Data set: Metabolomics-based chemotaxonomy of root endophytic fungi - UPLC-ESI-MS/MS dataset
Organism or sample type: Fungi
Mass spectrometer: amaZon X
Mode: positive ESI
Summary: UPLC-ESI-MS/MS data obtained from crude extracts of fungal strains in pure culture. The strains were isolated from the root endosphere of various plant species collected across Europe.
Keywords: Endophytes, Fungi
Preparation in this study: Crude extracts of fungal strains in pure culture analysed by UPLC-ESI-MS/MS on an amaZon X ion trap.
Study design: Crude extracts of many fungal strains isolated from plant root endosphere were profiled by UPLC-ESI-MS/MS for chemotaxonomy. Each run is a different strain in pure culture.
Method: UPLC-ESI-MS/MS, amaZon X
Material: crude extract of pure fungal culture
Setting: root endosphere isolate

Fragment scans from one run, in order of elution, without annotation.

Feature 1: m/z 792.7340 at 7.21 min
774.377	100
775.357	35
773.282	15
772.216	14
438.169	9
647.309	9
776.414	8
756.437	7
757.323	7
762.390	7
437.295	6
744.194	6
452.107	5
648.273	5
534.204	5
562.201	4
790.328	4
447.000	4
436.115	3
464.170	3
703.084	3
763.441	3
675.319	3
733.317	3
646.152	3
758.485	3
728.123	3
702.224	3

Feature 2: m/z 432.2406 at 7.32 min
400.136	100
414.123	86
413.238	67
412.266	55
382.088	40
396.126	36
395.283	35
364.141	29
225.115	28
415.055	23
386.105	21
207.069	21
401.167	16
273.149	15
398.149	15
415.379	10
377.223	10
358.046	10
387.045	10
268.025	9
383.136	8
300.034	8
372.062	8
418.102	8
250.113	7
380.206	7
368.135	7
139.125	7

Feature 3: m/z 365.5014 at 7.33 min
347.129	100
348.111	18
189.113	10
346.177	5
217.103	4
329.118	3
233.043	3
245.064	3
263.071	3
191.129	2
139.172	2

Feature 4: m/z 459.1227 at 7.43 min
277.179	100
441.256	36
439.201	18
278.160	18
440.232	10
442.275	10
423.269	7
234.152	6
421.195	5
283.110	4
424.185	4
443.293	3
140.160	3
428.225	3
398.225	3
320.211	2
411.125	2
236.025	2
302.167	2
405.185	2
309.124	2
414.230	2
359.224	2

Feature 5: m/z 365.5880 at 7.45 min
347.181	100
346.220	18
318.100	11
304.100	10
321.078	10
320.008	10
348.090	10
305.038	10
269.045	9
336.108	9
355.101	8
316.147	8
348.311	7
346.811	7
334.081	7
319.266	7
300.891	6
314.198	6
229.058	6
227.178	6
306.032	6
303.104	6
294.100	6
147.082	5
335.118	5
291.121	5
177.085	5
247.124	5

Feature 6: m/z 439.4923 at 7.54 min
266.143	100
247.114	64
265.162	55
421.203	53
393.229	42
267.133	38
248.094	37
238.180	36
239.195	33
249.119	28
420.121	25
233.130	21
422.172	19
403.332	17
423.249	17
394.240	15
223.141	13
395.185	12
155.147	8
365.091	8
167.077	7
396.171	7
337.090	7
240.131	6
338.047	6
404.130	6
225.100	6
234.133	6

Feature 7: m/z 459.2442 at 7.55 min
441.238	100
277.165	81
443.261	59
439.243	45
423.272	35
442.231	33
440.255	27
359.204	13
421.215	12
278.190	12
357.178	12
353.169	10
175.144	8
299.172	8
279.197	7
422.240	7
269.181	7
413.174	6
327.250	6
204.114	6
301.160	6
173.102	6
387.213	6
424.306	5
339.171	5
311.163	5
371.207	5
405.225	5

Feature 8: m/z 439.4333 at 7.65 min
420.175	100
421.164	88
395.164	66
266.134	51
393.223	46
422.205	41
274.055	37
406.108	34
337.098	32
265.143	30
267.141	30
239.158	23
403.219	22
423.208	20
365.179	20
233.120	19
248.117	19
404.171	18
247.085	18
394.221	17
238.116	16
408.205	15
336.066	14
390.160	13
419.326	12
396.145	12
397.195	12
407.080	12

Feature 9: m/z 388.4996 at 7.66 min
352.286	100
370.305	94
353.310	22
371.292	19
369.285	15
326.312	5
368.336	4
315.209	4
314.239	3
334.342	3
351.246	2

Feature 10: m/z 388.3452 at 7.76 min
369.191	100
370.265	99
352.263	79
371.210	27
353.312	16
343.166	12
342.194	10
277.109	7
341.037	7
290.193	7
195.037	7
241.224	7
238.084	6
355.127	6
326.186	6
356.100	5
370.752	5
319.140	4
325.280	4
334.219	4
265.078	4
201.147	4
351.157	4
315.344	4
341.312	4
226.147	4
354.336	4
346.303	4

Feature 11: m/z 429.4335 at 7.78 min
411.243	100
412.222	59
410.229	56
393.232	24
328.133	24
247.145	20
384.178	16
370.071	16
414.338	14
398.088	14
392.218	13
364.186	12
358.208	12
310.051	12
413.182	12
295.180	11
252.021	11
261.213	11
400.191	11
348.050	10
269.159	9
330.222	9
366.101	9
279.122	9
319.097	8
401.350	8
387.225	8
248.120	8

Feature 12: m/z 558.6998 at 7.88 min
488.110	100
307.079	77
308.088	51
489.138	31
306.074	27
515.122	17
470.144	13
540.128	11
309.049	9
499.180	7
490.068	6
305.097	6
471.130	5
290.022	4
516.108	3
500.240	3
288.058	3
496.210	3
541.063	3
514.172	3
265.038	3
486.237	2
487.158	2
522.221	2
268.032	2
